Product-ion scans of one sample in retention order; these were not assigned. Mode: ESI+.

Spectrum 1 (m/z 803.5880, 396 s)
<peaks>
140.0683 (42)
141.0720 (4)
377.3092 (4)
417.3000 (6)
418.3012 (9)
434.2480 (7)
435.2561 (17)
437.2353 (9)
451.2507 (5)
463.2870 (4)
495.2738 (12)
507.2762 (34)
524.2786 (21)
525.2869 (100)
681.5390 (5)
682.5455 (34)
716.5540 (6)
803.5859 (77)
</peaks>

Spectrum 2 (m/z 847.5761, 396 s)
<peaks>
423.2175 (17)
451.2508 (6)
481.2262 (4)
495.2365 (9)
496.2481 (6)
509.2545 (4)
541.2818 (8)
568.2678 (24)
569.2761 (100)
847.5809 (63)
</peaks>

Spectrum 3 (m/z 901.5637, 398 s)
<peaks>
485.2341 (12)
486.2085 (6)
499.2104 (12)
503.2497 (16)
515.2465 (19)
517.2231 (17)
529.2246 (16)
531.2401 (52)
535.2336 (10)
536.2447 (8)
545.2181 (74)
559.2341 (24)
563.2662 (44)
573.2120 (17)
591.2606 (81)
605.2404 (100)
622.2731 (10)
623.2573 (62)
</peaks>

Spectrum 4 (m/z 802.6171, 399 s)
<peaks>
81.0706 (5)
83.0864 (3)
95.0861 (5)
97.1017 (3)
122.0579 (3)
123.1173 (3)
140.0683 (97)
184.0730 (4)
377.3050 (8)
417.2977 (36)
622.6165 (6)
681.5430 (100)
685.5388 (8)
699.5573 (3)
715.5558 (26)
740.6121 (7)
802.6205 (39)
</peaks>

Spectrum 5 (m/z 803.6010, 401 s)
<peaks>
140.0683 (58)
141.0719 (9)
417.2991 (9)
418.2999 (11)
421.2403 (4)
434.2455 (7)
435.2530 (21)
451.2520 (4)
463.2865 (5)
495.2739 (16)
507.2760 (39)
524.2784 (14)
525.2861 (100)
681.5446 (5)
682.5451 (50)
716.5602 (11)
741.6187 (6)
785.5692 (4)
</peaks>

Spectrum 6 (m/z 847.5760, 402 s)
<peaks>
423.2179 (14)
451.2509 (6)
481.2253 (5)
495.2383 (9)
496.2484 (6)
541.2805 (7)
568.2671 (26)
569.2761 (100)
819.5786 (5)
847.5837 (60)
</peaks>

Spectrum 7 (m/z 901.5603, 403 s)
<peaks>
485.2359 (12)
499.2135 (16)
501.2286 (7)
503.2531 (10)
515.2444 (21)
517.2234 (18)
529.2238 (14)
531.2396 (58)
535.2364 (8)
545.2183 (81)
559.2351 (21)
563.2680 (40)
573.2120 (15)
591.2610 (87)
605.2396 (100)
622.2801 (10)
623.2524 (69)
901.5688 (11)
</peaks>

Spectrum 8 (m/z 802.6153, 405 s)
<peaks>
81.0706 (5)
95.0860 (5)
109.1013 (4)
140.0683 (100)
377.3069 (6)
417.2980 (34)
622.6143 (7)
681.5432 (97)
685.5338 (8)
715.5543 (23)
740.6187 (7)
758.6222 (3)
802.6202 (37)
</peaks>

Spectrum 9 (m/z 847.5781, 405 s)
<peaks>
423.2175 (16)
451.2535 (5)
481.2292 (3)
495.2380 (9)
496.2488 (7)
509.2560 (5)
541.2794 (8)
568.2675 (30)
569.2761 (100)
819.5826 (3)
847.5848 (65)
</peaks>

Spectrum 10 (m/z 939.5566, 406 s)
<peaks>
402.2292 (8)
447.2552 (10)
491.2505 (8)
501.2275 (9)
503.2442 (9)
509.2327 (11)
514.2355 (14)
535.2119 (10)
552.2119 (25)
553.2189 (23)
567.2371 (17)
570.2241 (23)
573.2433 (10)
585.2488 (18)
617.2755 (10)
629.2374 (100)
661.2626 (47)
939.5537 (25)
</peaks>

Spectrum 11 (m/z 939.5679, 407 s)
<peaks>
268.1588 (6)
360.4268 (6)
378.1715 (7)
447.2544 (12)
509.2313 (9)
514.2404 (10)
535.2133 (9)
552.2099 (18)
553.2194 (18)
567.2372 (19)
570.2238 (19)
573.2449 (17)
585.2437 (13)
617.2760 (8)
628.4044 (6)
629.2380 (100)
661.2653 (34)
747.6303 (6)
</peaks>

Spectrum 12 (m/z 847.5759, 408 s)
<peaks>
423.2166 (15)
451.2485 (6)
481.2263 (4)
495.2384 (9)
496.2500 (5)
509.2576 (4)
541.2819 (4)
549.2877 (4)
568.2678 (28)
569.2763 (100)
819.5765 (4)
847.5839 (62)
</peaks>

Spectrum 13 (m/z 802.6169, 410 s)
<peaks>
81.0706 (4)
95.0861 (4)
122.0580 (4)
140.0683 (100)
377.3056 (7)
399.2852 (4)
417.2976 (37)
622.6157 (7)
681.5430 (100)
685.5361 (8)
699.5512 (5)
715.5543 (24)
740.6193 (9)
802.6186 (37)
</peaks>

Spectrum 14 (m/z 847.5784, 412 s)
<peaks>
423.2177 (16)
451.2495 (7)
481.2254 (5)
495.2375 (10)
496.2503 (6)
509.2557 (3)
541.2842 (8)
549.2885 (3)
568.2680 (23)
569.2757 (100)
819.5775 (4)
829.5919 (3)
847.5843 (58)
</peaks>

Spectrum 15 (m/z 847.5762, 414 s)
<peaks>
423.2163 (16)
451.2506 (7)
481.2249 (4)
495.2348 (9)
496.2470 (5)
509.2564 (4)
541.2855 (7)
568.2680 (25)
569.2757 (100)
847.5814 (63)
</peaks>

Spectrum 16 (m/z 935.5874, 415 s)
<peaks>
451.2475 (16)
463.2141 (14)
465.2308 (13)
519.2385 (35)
521.2548 (23)
536.2448 (18)
537.2476 (14)
551.2657 (62)
553.2798 (18)
565.2416 (19)
569.2729 (29)
570.2817 (25)
597.2736 (33)
625.2639 (16)
639.2813 (100)
656.2814 (14)
657.2855 (17)
935.5914 (49)
</peaks>

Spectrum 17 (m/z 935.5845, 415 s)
<peaks>
437.2312 (18)
451.2482 (27)
465.2287 (16)
519.2422 (39)
521.2529 (23)
536.2423 (28)
537.2476 (24)
551.2658 (85)
553.2803 (27)
565.2490 (29)
569.2723 (38)
570.2828 (28)
597.2648 (38)
624.2580 (20)
625.2607 (18)
639.2837 (100)
656.2809 (20)
935.5891 (85)
</peaks>

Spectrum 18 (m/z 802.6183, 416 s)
<peaks>
81.0706 (4)
122.0580 (4)
140.0683 (100)
377.3065 (7)
399.2854 (3)
417.2978 (35)
622.6146 (6)
681.5432 (96)
685.5362 (6)
699.5508 (4)
715.5553 (21)
740.6119 (9)
802.6201 (35)
</peaks>

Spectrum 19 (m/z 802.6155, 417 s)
<peaks>
81.0704 (3)
95.0861 (3)
122.0581 (3)
140.0683 (97)
377.3054 (7)
399.2879 (3)
417.2972 (34)
622.6141 (7)
681.5427 (100)
685.5350 (7)
715.5533 (22)
740.6143 (7)
802.6188 (41)
</peaks>

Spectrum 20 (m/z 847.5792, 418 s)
<peaks>
423.2177 (17)
451.2513 (4)
481.2245 (4)
495.2375 (9)
496.2440 (5)
509.2584 (5)
541.2842 (7)
568.2700 (24)
569.2762 (100)
847.5829 (56)
</peaks>

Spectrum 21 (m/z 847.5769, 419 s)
<peaks>
423.2168 (17)
451.2476 (6)
481.2258 (5)
495.2395 (10)
496.2459 (6)
541.2787 (7)
568.2668 (21)
569.2761 (100)
847.5814 (62)
</peaks>

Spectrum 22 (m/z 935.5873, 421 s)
<peaks>
437.2345 (17)
451.2539 (35)
463.2131 (15)
465.2273 (21)
479.2433 (15)
509.2531 (14)
519.2410 (39)
521.2533 (23)
536.2386 (35)
537.2518 (25)
551.2668 (92)
553.2811 (32)
565.2453 (28)
569.2759 (26)
570.2792 (16)
597.2750 (26)
639.2820 (100)
935.5839 (78)
</peaks>

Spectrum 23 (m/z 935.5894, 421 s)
<peaks>
423.2180 (13)
451.2536 (26)
465.2258 (12)
519.2363 (37)
521.2527 (22)
536.2425 (23)
537.2499 (25)
551.2667 (77)
553.2798 (25)
565.2444 (19)
569.2730 (21)
570.2809 (20)
597.2697 (27)
624.2525 (20)
639.2821 (100)
656.2821 (14)
657.2882 (18)
935.5855 (70)
</peaks>

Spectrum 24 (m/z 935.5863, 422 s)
<peaks>
423.2194 (16)
437.2347 (14)
451.2526 (25)
465.2303 (17)
479.2437 (15)
519.2399 (41)
521.2577 (23)
536.2438 (31)
537.2479 (15)
551.2654 (99)
553.2781 (18)
565.2423 (20)
569.2735 (22)
570.2817 (17)
597.2693 (22)
639.2829 (100)
656.2827 (19)
935.5869 (75)
</peaks>

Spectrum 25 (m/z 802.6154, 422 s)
<peaks>
95.0862 (4)
122.0581 (4)
140.0683 (100)
377.3032 (7)
417.2979 (34)
622.6125 (7)
681.5430 (89)
685.5410 (7)
699.5507 (3)
715.5558 (22)
740.6205 (8)
802.6201 (36)
</peaks>

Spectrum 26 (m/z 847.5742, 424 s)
<peaks>
395.2247 (3)
423.2176 (14)
451.2485 (7)
481.2257 (5)
495.2383 (8)
496.2473 (6)
509.2543 (4)
541.2856 (6)
568.2679 (24)
569.2761 (100)
847.5815 (52)
</peaks>

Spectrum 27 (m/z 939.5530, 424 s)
<peaks>
447.2550 (12)
514.2324 (19)
535.2122 (7)
541.2616 (5)
552.2119 (13)
553.2184 (17)
557.2559 (6)
567.2339 (23)
570.2217 (15)
573.2474 (11)
585.2473 (11)
617.2620 (5)
620.2043 (5)
629.2374 (100)
661.2659 (31)
750.6080 (5)
895.7925 (5)
939.5577 (28)
</peaks>

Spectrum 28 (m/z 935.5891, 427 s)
<peaks>
423.2184 (18)
451.2527 (35)
465.2270 (21)
479.2438 (12)
519.2402 (33)
521.2505 (19)
536.2411 (18)
537.2509 (21)
551.2680 (79)
553.2804 (24)
565.2456 (22)
569.2725 (15)
570.2836 (14)
597.2679 (19)
625.2609 (13)
639.2808 (100)
657.2907 (14)
935.5877 (72)
</peaks>

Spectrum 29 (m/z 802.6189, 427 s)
<peaks>
81.0705 (4)
83.0861 (3)
95.0860 (3)
122.0577 (3)
140.0683 (100)
377.3050 (7)
399.2880 (3)
417.2977 (34)
622.6129 (6)
681.5431 (86)
685.5314 (6)
699.5458 (3)
715.5571 (22)
740.6190 (7)
802.6193 (34)
</peaks>

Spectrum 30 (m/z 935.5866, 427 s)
<peaks>
423.2190 (14)
451.2545 (22)
465.2301 (16)
519.2396 (36)
521.2568 (23)
536.2421 (19)
537.2510 (25)
551.2664 (89)
553.2827 (35)
565.2430 (21)
569.2735 (17)
570.2830 (17)
597.2726 (27)
624.2556 (21)
625.2607 (16)
639.2805 (100)
657.2876 (14)
935.5883 (77)
</peaks>

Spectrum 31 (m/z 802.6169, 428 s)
<peaks>
95.0859 (3)
140.0683 (100)
377.3047 (7)
399.2880 (3)
417.2975 (37)
436.3781 (3)
622.6100 (8)
681.5432 (91)
685.5385 (7)
715.5560 (21)
740.6180 (9)
802.6200 (40)
</peaks>

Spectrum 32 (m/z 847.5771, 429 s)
<peaks>
423.2177 (15)
451.2483 (7)
481.2242 (4)
495.2386 (9)
496.2465 (6)
509.2580 (3)
541.2827 (5)
568.2690 (25)
569.2762 (100)
847.5817 (51)
</peaks>

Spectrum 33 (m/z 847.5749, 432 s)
<peaks>
423.2172 (15)
451.2498 (5)
481.2181 (5)
495.2381 (10)
496.2462 (6)
541.2834 (7)
568.2683 (26)
569.2764 (100)
847.5801 (58)
</peaks>

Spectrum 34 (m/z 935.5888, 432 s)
<peaks>
437.2346 (22)
451.2543 (30)
465.2293 (18)
475.2114 (16)
519.2414 (42)
521.2546 (17)
536.2402 (28)
537.2507 (25)
551.2670 (100)
553.2823 (29)
565.2479 (23)
569.2734 (17)
570.2819 (18)
597.2684 (20)
624.2565 (15)
639.2826 (100)
657.2858 (17)
935.5890 (72)
</peaks>

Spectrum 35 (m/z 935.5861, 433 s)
<peaks>
423.2167 (19)
437.2348 (15)
451.2484 (19)
465.2283 (20)
509.2542 (15)
519.2398 (35)
536.2422 (28)
537.2505 (25)
551.2678 (81)
553.2818 (29)
565.2473 (24)
569.2749 (22)
597.2706 (28)
625.2628 (16)
639.2817 (100)
656.2797 (15)
657.2882 (16)
935.5894 (57)
</peaks>

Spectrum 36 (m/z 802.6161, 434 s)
<peaks>
95.0861 (3)
122.0581 (6)
140.0683 (100)
377.3053 (7)
399.2874 (4)
417.2978 (38)
622.6154 (6)
681.5427 (99)
685.5356 (9)
715.5569 (23)
740.6116 (9)
758.6273 (3)
802.6196 (38)
</peaks>

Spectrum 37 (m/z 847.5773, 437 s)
<peaks>
395.2248 (3)
423.2172 (17)
451.2478 (6)
481.2264 (4)
495.2329 (7)
496.2475 (6)
541.2786 (6)
567.2993 (4)
568.2682 (25)
569.2762 (100)
847.5809 (59)
</peaks>

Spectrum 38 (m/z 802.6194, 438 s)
<peaks>
95.0861 (5)
122.0580 (4)
140.0683 (99)
377.3055 (6)
399.2884 (3)
417.2985 (34)
436.3818 (4)
622.6144 (7)
653.5458 (4)
681.5430 (100)
685.5404 (9)
715.5588 (23)
740.6128 (9)
802.6190 (41)
</peaks>

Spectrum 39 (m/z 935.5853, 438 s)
<peaks>
437.2355 (17)
451.2529 (27)
465.2270 (17)
475.2139 (20)
519.2379 (36)
521.2513 (22)
536.2421 (31)
537.2487 (16)
551.2662 (83)
553.2814 (19)
565.2439 (22)
569.2712 (21)
570.2841 (15)
597.2690 (22)
624.2529 (22)
639.2817 (100)
657.2933 (16)
935.5887 (73)
</peaks>

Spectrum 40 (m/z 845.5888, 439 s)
<peaks>
421.2397 (15)
422.2470 (3)
449.2728 (4)
479.2507 (7)
493.2630 (11)
494.2692 (8)
507.2788 (5)
523.2677 (8)
539.2683 (5)
549.2432 (6)
566.2929 (20)
567.2987 (100)
665.6680 (6)
827.5644 (3)
845.5934 (94)
</peaks>

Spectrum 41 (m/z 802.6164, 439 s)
<peaks>
122.0581 (4)
140.0683 (100)
377.3058 (6)
399.2873 (3)
417.2975 (32)
622.6175 (7)
681.5430 (86)
685.5344 (6)
699.5514 (3)
715.5594 (19)
740.6098 (8)
802.6200 (37)
</peaks>

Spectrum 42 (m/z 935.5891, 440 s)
<peaks>
423.2198 (15)
437.2329 (18)
451.2513 (22)
463.2142 (18)
465.2289 (22)
475.2129 (14)
509.2553 (12)
519.2376 (44)
536.2430 (17)
537.2526 (26)
551.2668 (89)
553.2809 (18)
565.2428 (17)
569.2748 (20)
597.2662 (17)
639.2816 (100)
657.2845 (18)
935.5885 (67)
</peaks>

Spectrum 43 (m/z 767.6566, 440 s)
<peaks>
81.0702 (3)
95.0862 (3)
136.0621 (3)
144.1021 (13)
145.1058 (5)
162.1126 (5)
236.1494 (82)
237.1529 (29)
238.1545 (6)
482.3854 (5)
483.3881 (8)
484.3965 (9)
485.4019 (10)
500.3947 (8)
501.3985 (14)
502.4067 (14)
503.4117 (17)
767.6570 (100)
</peaks>

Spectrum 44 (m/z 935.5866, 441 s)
<peaks>
423.2195 (15)
451.2558 (29)
463.2139 (16)
465.2290 (21)
495.2737 (16)
519.2376 (34)
521.2532 (20)
536.2411 (22)
537.2496 (24)
551.2668 (99)
553.2801 (15)
565.2418 (21)
569.2756 (24)
597.2726 (19)
624.2552 (20)
639.2813 (100)
657.2874 (21)
935.5834 (82)
</peaks>

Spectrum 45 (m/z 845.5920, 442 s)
<peaks>
421.2386 (17)
479.2444 (8)
493.2598 (11)
494.2681 (11)
523.2706 (4)
549.2462 (4)
566.2904 (24)
567.2979 (100)
665.6635 (5)
845.5927 (70)
</peaks>

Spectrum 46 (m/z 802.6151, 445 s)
<peaks>
81.0706 (3)
95.0860 (3)
122.0581 (3)
140.0683 (99)
377.3046 (6)
399.2859 (4)
417.2979 (42)
622.6142 (5)
681.5429 (100)
685.5421 (7)
715.5549 (22)
740.6141 (8)
802.6193 (45)
</peaks>

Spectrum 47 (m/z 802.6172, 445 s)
<peaks>
95.0863 (3)
122.0581 (5)
140.0683 (100)
377.3039 (6)
417.2972 (33)
622.6153 (5)
681.5428 (94)
685.5353 (6)
715.5576 (24)
740.6196 (9)
802.6188 (38)
</peaks>

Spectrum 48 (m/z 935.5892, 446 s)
<peaks>
423.2176 (17)
437.2324 (13)
451.2533 (29)
465.2264 (12)
475.2120 (14)
519.2390 (40)
536.2407 (27)
537.2468 (21)
551.2643 (83)
553.2779 (19)
565.2480 (14)
569.2753 (14)
570.2843 (20)
597.2657 (21)
639.2807 (100)
656.2844 (15)
657.2859 (13)
935.5859 (71)
</peaks>

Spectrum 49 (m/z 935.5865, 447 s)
<peaks>
423.2171 (15)
437.2356 (13)
451.2545 (27)
463.2129 (15)
465.2260 (16)
479.2429 (13)
519.2401 (25)
536.2413 (19)
537.2513 (16)
551.2667 (82)
553.2806 (21)
565.2416 (12)
570.2849 (13)
597.2668 (14)
639.2809 (100)
656.2805 (16)
657.2869 (17)
935.5901 (60)
</peaks>

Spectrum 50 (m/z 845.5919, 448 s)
<peaks>
407.2233 (3)
421.2390 (20)
449.2731 (5)
479.2442 (10)
493.2606 (10)
494.2681 (12)
507.2763 (3)
566.2898 (21)
567.2974 (100)
845.5936 (60)
</peaks>

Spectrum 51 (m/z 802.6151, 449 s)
<peaks>
81.0706 (3)
95.0863 (4)
122.0578 (3)
140.0682 (95)
377.3047 (5)
399.2870 (4)
417.2979 (41)
622.6138 (7)
681.5428 (100)
685.5393 (8)
715.5530 (18)
740.6183 (9)
802.6182 (36)
</peaks>

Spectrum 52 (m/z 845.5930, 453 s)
<peaks>
421.2388 (18)
449.2713 (4)
479.2440 (8)
493.2599 (9)
494.2677 (12)
507.2755 (3)
566.2892 (22)
567.2969 (100)
845.5935 (55)
</peaks>

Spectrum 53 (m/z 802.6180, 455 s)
<peaks>
122.0579 (4)
140.0683 (100)
377.3070 (7)
399.2876 (3)
417.2977 (33)
622.6212 (4)
681.5432 (93)
685.5411 (8)
699.5563 (4)
714.5682 (3)
715.5566 (25)
740.6122 (12)
802.6188 (37)
</peaks>

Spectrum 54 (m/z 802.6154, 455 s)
<peaks>
81.0704 (3)
95.0861 (3)
122.0579 (5)
140.0682 (100)
377.3062 (7)
417.2979 (39)
622.6164 (5)
681.5427 (96)
685.5363 (6)
699.5505 (4)
715.5546 (22)
740.6197 (8)
802.6180 (38)
</peaks>

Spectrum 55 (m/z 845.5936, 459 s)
<peaks>
421.2389 (18)
449.2707 (4)
479.2442 (8)
493.2597 (9)
494.2678 (11)
566.2890 (21)
567.2969 (100)
845.5938 (57)
</peaks>

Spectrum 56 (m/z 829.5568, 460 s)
<peaks>
81.0707 (9)
91.9539 (5)
197.0820 (5)
290.7697 (4)
435.2542 (4)
447.2604 (5)
461.2325 (20)
473.2338 (6)
489.2632 (9)
517.2606 (100)
535.2695 (15)
550.2491 (6)
551.2657 (32)
637.9543 (4)
649.6348 (15)
778.7742 (4)
811.5392 (7)
829.5605 (76)
</peaks>

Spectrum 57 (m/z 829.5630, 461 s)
<peaks>
81.0703 (6)
197.0818 (6)
435.2564 (7)
447.2157 (6)
461.2328 (21)
473.2321 (5)
489.2686 (5)
505.2581 (5)
517.2600 (100)
535.2688 (14)
550.2568 (8)
551.2667 (32)
635.6580 (5)
643.8106 (5)
649.6312 (17)
787.1169 (4)
811.5470 (5)
829.5617 (79)
</peaks>

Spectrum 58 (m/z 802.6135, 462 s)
<peaks>
81.0706 (4)
122.0580 (3)
140.0683 (100)
377.3036 (5)
417.2978 (36)
436.3801 (4)
681.5435 (91)
685.5371 (6)
715.5590 (21)
740.6242 (8)
802.6202 (37)
</peaks>

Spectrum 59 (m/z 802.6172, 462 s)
<peaks>
81.0705 (3)
95.0862 (3)
122.0582 (4)
140.0683 (100)
377.3050 (6)
417.2975 (40)
436.3788 (3)
622.6161 (5)
681.5433 (93)
685.5410 (9)
699.5553 (4)
715.5552 (24)
740.6169 (9)
802.6192 (38)
</peaks>

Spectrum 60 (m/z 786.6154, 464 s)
<peaks>
85.0291 (5)
113.0600 (8)
184.0739 (4)
395.3164 (4)
417.2973 (15)
419.3148 (3)
430.3309 (3)
699.5537 (100)
712.5850 (17)
786.6216 (50)
</peaks>

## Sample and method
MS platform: Q Exactive
Preparation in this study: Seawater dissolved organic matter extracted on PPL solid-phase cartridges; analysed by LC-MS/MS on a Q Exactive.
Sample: run type: pooled QC
Title: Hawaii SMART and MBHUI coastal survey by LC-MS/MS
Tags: DOM, Hawaii, Non-targeted LC-MS/MS
